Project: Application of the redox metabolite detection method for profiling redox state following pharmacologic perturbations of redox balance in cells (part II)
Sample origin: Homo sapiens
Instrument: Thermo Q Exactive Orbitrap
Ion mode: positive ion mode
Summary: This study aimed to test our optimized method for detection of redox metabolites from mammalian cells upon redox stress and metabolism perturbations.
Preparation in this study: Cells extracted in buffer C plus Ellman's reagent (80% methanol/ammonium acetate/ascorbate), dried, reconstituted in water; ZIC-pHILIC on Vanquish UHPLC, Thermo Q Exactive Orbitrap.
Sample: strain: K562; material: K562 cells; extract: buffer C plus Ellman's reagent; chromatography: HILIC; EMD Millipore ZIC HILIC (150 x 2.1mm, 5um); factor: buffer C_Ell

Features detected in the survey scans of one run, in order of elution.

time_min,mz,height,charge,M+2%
6.53,267.154,6.0e4,-,-
6.53,232.118,5.9e4,-,-
6.53,347.036,5.6e4,-,-
6.57,284.196,6.6e5,1,-
6.57,192.024,2.7e5,-,-
6.57,121.040,1.7e5,-,-
6.57,250.139,1.6e5,-,-
6.57,383.399,1.5e5,-,-
6.57,428.275,1.5e5,-,-
6.57,258.108,1.4e5,-,-
6.57,170.081,1.4e5,-,-
6.57,448.363,1.4e5,-,-
6.57,374.062,9.3e4,-,-
6.57,243.037,8.6e4,-,-
6.57,74.060,6.2e4,-,-
6.57,193.143,5.4e4,-,-
6.57,285.180,4.9e4,-,-
6.60,227.064,6.9e5,-,-
6.60,188.055,5.1e5,-,-
6.60,431.384,1.9e5,-,-
6.60,372.065,1.1e5,-,-
6.60,188.092,9.6e4,-,-
6.60,151.112,6.0e4,-,-
6.64,339.264,7.5e5,-,-
6.64,152.057,6.4e5,-,-
6.64,250.079,6.9e4,-,-
6.64,172.133,6.9e4,-,-
6.64,361.015,6.9e4,-,-
6.64,249.045,5.0e4,-,-
6.64,482.405,4.8e4,-,-
6.68,267.058,8.7e5,1,-
6.68,243.060,6.9e5,-,-
6.68,203.139,6.8e5,1,-
6.68,205.104,5.6e5,-,-
6.68,145.072,2.5e5,-,-
6.68,90.091,2.4e5,-,-
6.68,245.076,1.5e5,-,-
6.68,228.083,1.4e5,-,-
6.68,162.112,1.1e5,-,-
6.68,74.024,9.4e4,-,-
6.68,237.108,9.2e4,-,-
6.68,160.097,7.1e4,-,-
6.68,118.122,6.9e4,-,-
6.68,209.055,6.2e4,-,-
6.68,460.269,6.0e4,-,-
6.68,167.107,5.8e4,-,-
6.68,836.585,5.6e4,-,-
6.68,538.163,5.1e4,-,-
6.68,256.175,5.1e4,-,-
6.68,434.334,4.8e4,-,-
6.71,160.017,5.1e5,-,-
6.71,102.128,2.9e5,-,-
6.71,213.084,2.4e5,-,-
6.71,217.068,1.5e5,-,-
6.71,340.267,1.4e5,-,-
6.71,111.055,1.1e5,-,-
6.71,198.124,1.1e5,-,-
6.71,195.101,1.0e5,-,-
6.71,128.953,9.6e4,-,-
6.71,284.160,9.3e4,-,-
6.71,214.118,8.8e4,-,-
6.71,283.032,8.0e4,-,-
6.71,172.169,7.8e4,-,-
6.71,436.342,6.6e4,-,-
6.71,212.105,6.4e4,-,-
6.75,261.144,6.3e5,1,-
6.75,165.066,2.3e5,-,-
6.75,339.345,1.2e5,-,-
6.75,190.071,7.9e4,-,-
6.79,130.086,1.1e6,-,-
6.79,119.089,7.9e5,-,-
6.79,295.128,1.8e5,-,-
6.79,123.092,1.0e5,-,-
6.79,560.470,8.8e4,-,-
6.79,176.092,7.7e4,-,-
6.79,217.154,7.3e4,-,-
6.79,129.066,7.1e4,-,-
6.79,809.557,6.3e4,-,-
6.79,219.195,5.4e4,-,-
6.79,364.136,5.4e4,-,-
6.79,358.295,5.3e4,-,-
6.82,280.150,2.1e5,-,-
6.82,230.121,1.7e5,-,-
6.82,194.102,1.5e5,-,-
6.82,194.067,1.3e5,-,-
6.82,216.049,1.2e5,-,-
6.82,238.012,1.1e5,-,-
6.82,226.012,7.8e4,-,-
6.82,185.165,7.2e4,-,-
6.82,218.139,6.0e4,-,-
6.82,158.117,5.9e4,-,-
6.82,238.180,5.3e4,-,-
6.86,187.108,7.0e5,1,-
6.86,204.030,4.6e5,-,-
6.86,118.081,4.1e5,-,-
6.86,235.092,1.6e5,-,-
6.86,357.176,1.1e5,-,-
6.86,234.185,9.8e4,-,-
6.86,358.233,9.5e4,-,-
6.86,222.108,9.2e4,-,-
6.86,244.117,7.4e4,-,-
6.86,209.153,6.9e4,-,-
6.86,170.084,6.7e4,-,-
6.86,220.004,6.6e4,-,-
6.86,344.227,6.5e4,-,-
6.86,220.133,6.3e4,-,-
6.86,183.160,5.3e4,-,-
6.90,216.030,1.0e6,-,-
6.90,273.048,7.7e5,1,8
6.90,282.083,7.0e5,1,-
6.90,352.171,4.0e5,-,-
6.90,158.027,2.6e5,-,-
6.90,440.943,1.7e5,-,-
6.90,288.202,1.7e5,-,-
6.90,787.603,1.5e5,-,-
6.90,144.102,1.4e5,-,-
6.90,762.591,1.4e5,-,-
6.90,118.120,1.4e5,-,-
6.90,298.096,1.4e5,-,-
6.90,240.142,1.3e5,-,-
6.90,126.055,8.8e4,-,-
6.90,239.100,8.6e4,-,-
6.90,575.129,8.6e4,-,-
6.90,265.179,8.4e4,-,-
6.90,468.162,8.1e4,-,-
6.90,664.461,7.3e4,-,-
6.90,101.107,6.6e4,-,-
6.90,196.064,6.3e4,-,-
6.90,147.092,6.2e4,-,-
6.90,244.129,5.8e4,-,-
6.90,212.164,5.5e4,-,-
6.90,176.139,5.5e4,-,-
6.90,211.169,5.2e4,-,-
6.90,663.452,5.0e4,-,-
6.93,73.084,6.3e5,-,-
6.93,356.217,4.7e5,-,-
6.93,77.091,4.6e5,-,-
6.93,162.050,4.2e5,-,-
6.93,411.285,2.2e5,1,-
6.93,314.138,1.5e5,-,-
6.93,146.081,1.4e5,-,-
6.93,278.123,1.2e5,-,-
6.93,309.128,1.1e5,-,-
6.93,214.099,1.1e5,-,-
6.93,238.086,1.1e5,-,-
6.93,374.213,1.0e5,-,-
6.93,155.081,9.2e4,-,-
6.93,758.567,8.8e4,-,-
6.93,100.076,7.9e4,-,-
6.93,103.050,7.9e4,-,-
6.93,255.008,7.8e4,-,-
6.93,733.555,7.2e4,-,-
6.93,706.535,6.4e4,-,-
6.93,131.118,5.8e4,-,-
6.93,447.346,5.8e4,-,-
6.93,123.097,5.7e4,-,-
6.93,213.159,5.7e4,-,-
6.93,582.272,5.6e4,-,-
6.93,482.405,5.6e4,-,-
6.93,248.016,5.4e4,-,-
6.97,146.027,3.4e5,-,-
6.97,174.998,3.2e5,-,-
6.97,266.076,2.6e5,-,-
6.97,175.022,2.1e5,-,-
6.97,217.082,1.5e5,-,-
6.97,301.111,1.0e5,-,-
6.97,294.054,1.0e5,-,-
6.97,376.059,8.5e4,-,-
6.97,734.567,8.2e4,-,-
6.97,464.373,8.0e4,-,-
6.97,209.068,7.9e4,-,-
6.97,172.152,7.8e4,-,-
6.97,154.086,7.6e4,-,-
6.97,438.378,7.4e4,-,-
6.97,226.025,7.3e4,-,-
6.97,546.399,7.2e4,-,-
6.97,782.565,6.0e4,-,-
6.97,684.201,6.0e4,-,-
6.97,112.050,5.9e4,-,-
6.97,252.108,5.6e4,-,-
6.97,703.572,5.5e4,-,-
6.97,383.217,5.5e4,-,-
6.97,157.097,5.0e4,-,-
7.00,127.050,5.4e5,-,-
7.00,89.107,1.4e5,-,-
7.00,229.154,1.0e5,-,-
7.00,403.230,8.8e4,-,-
7.00,173.092,7.8e4,-,-
7.00,391.127,7.7e4,-,-
7.00,154.134,6.5e4,-,-
7.00,197.004,6.0e4,-,-
7.00,436.341,5.6e4,-,-
7.04,238.074,5.4e5,-,-
7.04,70.065,4.2e5,-,-
7.04,170.117,2.5e5,-,-
7.04,175.071,2.4e5,-,-
7.04,153.041,1.5e5,-,-
7.04,158.045,1.3e5,-,-
7.04,197.053,1.3e5,-,-
7.04,260.056,1.0e5,-,-
7.04,172.096,9.5e4,-,-
7.04,610.183,8.9e4,-,-
7.04,277.136,8.8e4,-,-
7.04,215.139,8.6e4,-,-
7.04,560.470,7.2e4,-,-
7.04,358.295,5.3e4,-,-
7.04,357.282,4.8e4,-,-
7.08,120.065,5.1e5,-,-
7.08,131.162,1.6e5,-,-
7.08,335.032,9.6e4,-,-
7.11,310.176,3.1e5,-,-
7.11,451.006,1.6e5,-,-
7.11,421.335,1.5e5,-,-
7.11,146.117,9.8e4,-,-
7.11,74.060,6.6e4,-,-
7.15,116.084,5.8e5,-,-
7.15,213.059,5.3e5,-,-
7.15,217.118,3.9e5,-,-
7.15,270.144,2.0e5,-,-
7.15,284.098,1.9e5,-,-
7.15,409.269,1.5e5,-,-
7.18,352.061,4.5e5,-,-
7.18,245.149,4.3e5,-,-
7.18,154.026,3.2e5,-,-
7.18,297.079,3.2e5,-,-
7.18,461.107,2.7e5,-,-
7.18,306.080,2.6e5,-,-
7.18,213.055,1.5e5,-,-
7.18,374.042,1.4e5,-,-
7.18,225.084,1.2e5,-,-
7.22,228.086,9.2e5,-,-
7.22,116.079,7.3e5,-,-
7.22,786.162,6.3e5,1,-
7.22,192.576,5.9e5,2,-
7.22,499.207,5.1e5,-,-
7.22,234.982,4.3e5,-,-
7.22,310.107,4.3e5,-,-
7.22,354.202,3.9e5,-,-
7.22,75.076,3.5e5,-,-
7.22,269.080,3.4e5,-,-
7.22,253.115,3.4e5,-,-
7.22,121.081,2.9e5,-,-
7.22,390.148,2.7e5,-,-
7.22,501.389,2.7e5,-,-
7.22,152.082,2.6e5,-,-
7.22,808.143,2.6e5,-,-
7.22,420.318,2.6e5,-,-
7.22,177.127,2.6e5,-,-
7.22,236.998,2.5e5,-,-
7.22,483.229,2.2e5,-,-
7.22,467.124,2.1e5,-,-
7.22,199.169,1.6e5,-,-
7.22,378.996,1.5e5,-,-
7.22,788.611,1.3e5,-,-
7.22,418.961,1.3e5,-,-
7.26,192.074,9.6e5,1,-
7.26,162.998,5.2e5,-,-
7.26,122.096,2.9e5,-,-
7.26,116.081,2.7e5,-,-
7.26,433.330,2.7e5,-,-
7.26,116.048,2.6e5,-,-
7.26,536.165,2.4e5,-,-
7.26,270.058,1.9e5,-,-
7.29,116.038,1.1e6,-,-
7.29,189.123,1.1e6,-,-
7.29,158.092,9.1e5,-,-
7.29,211.105,7.5e5,-,-
7.29,160.097,4.9e5,-,-
7.29,199.180,4.8e5,-,-
7.29,156.077,3.0e5,-,-
7.29,227.079,2.7e5,-,-
7.29,378.139,1.9e5,-,-
7.29,119.078,1.6e5,-,-
7.29,97.991,1.6e5,-,-
7.33,575.129,1.1e6,1,-
7.33,152.047,7.4e5,-,-
7.33,597.111,3.3e5,-,-
7.33,175.119,3.1e5,-,-
7.33,144.102,2.9e5,-,-
7.33,131.162,1.7e5,-,-
7.33,100.112,1.6e5,-,-
7.33,83.060,1.3e5,-,-
7.33,101.107,7.9e4,-,-
7.36,350.977,1.1e6,1,16
7.36,235.080,3.2e5,-,-
7.36,371.150,3.1e5,-,-
7.36,172.120,3.0e5,-,-
7.36,372.959,2.7e5,-,-
7.36,228.232,2.2e5,-,-
7.40,226.045,1.1e6,1,-
7.40,145.099,5.4e5,-,-
7.40,171.090,4.6e5,-,-
7.40,455.170,3.9e5,-,-
7.40,126.102,3.3e5,-,-
7.40,137.060,2.5e5,-,-
7.40,381.179,2.5e5,-,-
7.40,301.031,2.2e5,-,-
7.40,91.054,2.0e5,-,-
7.40,394.940,1.7e5,-,-
7.40,577.124,1.6e5,-,-
7.40,195.101,1.2e5,-,-
7.40,440.053,1.2e5,-,-
7.40,409.183,1.2e5,-,-
7.40,182.146,1.2e5,-,-
7.40,86.096,1.2e5,-,-
7.40,310.150,1.0e5,-,-
7.40,154.134,9.9e4,-,-
7.40,516.164,9.9e4,-,-
7.44,188.101,1.1e6,-,-
7.44,285.057,7.1e5,-,-
7.44,174.085,6.3e5,-,-
7.44,263.076,6.0e5,1,-
7.44,121.065,4.6e5,-,-
7.44,193.095,4.2e5,-,-
7.44,183.078,4.0e5,-,-
7.44,219.097,3.7e5,-,-
7.44,220.037,3.7e5,-,-
7.44,248.076,3.1e5,-,-
7.44,171.074,2.9e5,-,-
7.44,118.065,2.5e5,-,-
7.44,175.058,2.2e5,-,-
7.44,166.086,2.0e5,-,-
7.44,191.105,1.9e5,-,-
7.44,215.064,1.8e5,-,-
7.44,163.133,1.8e5,-,-
7.44,125.071,1.7e5,-,-
7.44,437.132,1.5e5,-,-
7.44,208.169,1.4e5,-,-
7.44,385.218,1.3e5,-,-
7.44,429.100,1.3e5,-,-
7.44,340.059,1.3e5,-,-
7.44,496.145,1.3e5,-,-
7.44,130.067,1.2e5,-,-
7.44,205.086,1.2e5,-,-
7.44,244.165,1.1e5,-,-
7.44,95.049,1.1e5,-,-
7.44,375.042,1.1e5,-,-
7.44,783.568,1.0e5,-,-
7.44,150.058,9.5e4,-,-
7.44,438.378,5.6e4,-,-
7.47,277.089,4.7e5,-,-
7.47,182.092,2.4e5,-,-
7.47,236.072,2.4e5,-,-
7.47,113.107,2.1e5,-,-
7.47,142.096,2.0e5,-,-
7.47,245.065,1.8e5,-,-
7.47,107.049,1.2e5,-,-
7.47,610.181,1.1e5,-,-
7.47,123.092,1.1e5,-,-
7.47,163.075,9.8e4,-,-
7.47,532.383,8.7e4,-,-
7.47,77.038,7.7e4,-,-
7.47,198.123,7.1e4,-,-
7.47,156.987,6.0e4,-,-
7.47,131.118,6.0e4,-,-
7.47,457.190,5.8e4,-,-
7.51,154.044,2.5e5,-,-
7.51,308.133,1.7e5,-,-
7.51,184.181,1.5e5,-,-
7.51,448.363,1.4e5,-,-
7.51,182.070,1.2e5,-,-
7.51,150.076,1.2e5,-,-
7.51,210.196,1.2e5,-,-
7.51,111.092,1.2e5,-,-
7.51,582.271,1.1e5,-,-
7.51,288.202,1.1e5,-,-
7.51,374.062,9.7e4,-,-
7.51,488.357,9.4e4,-,-
7.51,252.095,9.4e4,-,-
7.51,248.016,9.1e4,-,-
7.51,242.019,9.0e4,-,-
7.51,261.054,8.9e4,-,-
7.51,128.070,8.4e4,-,-
7.51,172.152,8.1e4,-,-
7.51,183.160,6.4e4,-,-
7.54,146.980,1.9e5,-,-
7.54,246.040,1.7e5,-,-
7.54,273.108,1.7e5,-,-
7.54,431.384,1.5e5,-,-
7.54,446.069,1.1e5,-,-
7.54,445.164,1.1e5,-,-
7.54,440.205,1.1e5,-,-
7.54,209.069,1.0e5,-,-
7.54,198.128,1.0e5,-,-
7.54,203.223,9.7e4,-,-
7.54,169.133,8.2e4,-,-
7.54,444.331,7.4e4,-,-
7.54,447.158,6.5e4,-,-
7.54,438.037,6.4e4,-,-
7.54,150.998,6.0e4,-,-
7.54,132.065,5.9e4,-,-
7.54,167.106,5.4e4,-,-
7.54,174.992,4.8e4,-,-
7.58,189.087,3.2e5,-,-
7.58,235.128,1.4e5,-,-
7.58,260.196,9.1e4,-,-
7.58,133.061,7.8e4,-,-
7.58,188.070,5.6e4,-,-
7.58,142.948,5.4e4,-,-
7.62,224.058,3.9e5,-,-
